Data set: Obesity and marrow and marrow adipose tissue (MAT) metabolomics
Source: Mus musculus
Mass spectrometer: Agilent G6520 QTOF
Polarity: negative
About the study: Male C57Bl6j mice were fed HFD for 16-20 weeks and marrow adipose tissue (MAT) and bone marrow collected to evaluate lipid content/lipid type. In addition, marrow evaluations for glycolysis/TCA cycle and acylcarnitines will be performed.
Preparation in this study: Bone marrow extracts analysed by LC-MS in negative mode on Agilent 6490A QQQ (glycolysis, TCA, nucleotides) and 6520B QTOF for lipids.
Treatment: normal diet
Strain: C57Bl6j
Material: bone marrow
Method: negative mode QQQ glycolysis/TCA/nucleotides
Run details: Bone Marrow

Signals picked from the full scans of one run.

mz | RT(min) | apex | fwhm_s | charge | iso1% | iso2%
302.055 | 7.87 | 3.4e3 | 10 | - | - | -
193.012 | 7.87 | 3.3e3 | 5 | - | - | -
316.809 | 7.87 | 2.6e3 | 3 | - | - | -
592.365 | 7.87 | 1.4e3 | 8 | - | - | -
260.847 | 7.87 | 1.3e3 | 8 | - | - | -
134.911 | 7.87 | 1.2e3 | 15 | - | - | -
655.344 | 7.87 | 1.2e3 | 6 | - | - | -
475.269 | 7.87 | 1.0e3 | 4 | - | - | -
250.971 | 7.88 | 2.1e3 | 4 | - | - | -
275.015 | 7.88 | 2.1e3 | 5 | - | - | -
296.847 | 7.88 | 1.7e3 | 9 | - | - | -
298.844 | 7.88 | 1.7e3 | 20 | - | - | -
470.107 | 7.88 | 1.5e3 | 18 | - | - | -
526.743 | 7.88 | 1.3e3 | 13 | - | - | -
185.996 | 7.90 | 3.8e3 | 11 | - | - | -
418.070 | 7.90 | 1.9e3 | 10 | - | - | -
362.819 | 7.90 | 1.8e3 | 10 | - | - | -
402.811 | 7.90 | 1.8e3 | 31 | - | - | -
176.044 | 7.90 | 1.7e3 | 8 | - | - | -
404.809 | 7.90 | 1.6e3 | 12 | - | - | -
462.768 | 7.90 | 1.5e3 | 8 | - | - | -
437.076 | 7.90 | 1.2e3 | 14 | - | - | -
462.257 | 7.90 | 1.0e3 | 11 | - | - | -
362.899 | 7.91 | 2.5e3 | 119 | - | - | -
468.109 | 7.91 | 2.3e3 | 17 | - | - | -
574.750 | 7.91 | 2.2e3 | 36 | - | - | -
682.711 | 7.91 | 1.8e3 | 21 | - | - | -
402.889 | 7.91 | 1.7e3 | 7 | - | - | -
634.703 | 7.91 | 1.6e3 | 6 | - | - | -
722.714 | 7.91 | 1.3e3 | 12 | - | - | -
329.986 | 7.91 | 1.2e3 | 14 | - | - | -
214.049 | 7.93 | 4.5e3 | 103 | - | - | -
152.997 | 7.93 | 3.6e3 | 14 | - | - | -
280.897 | 7.93 | 2.8e3 | 41 | - | - | -
150.018 | 7.93 | 1.9e3 | 10 | - | - | -
364.815 | 7.93 | 1.9e3 | 9 | - | - | -
364.895 | 7.93 | 1.6e3 | 18 | - | - | -
846.632 | 7.93 | 1.5e3 | 8 | - | - | -
296.928 | 7.93 | 1.5e3 | 34 | - | - | -
738.678 | 7.93 | 1.4e3 | 14 | - | - | -
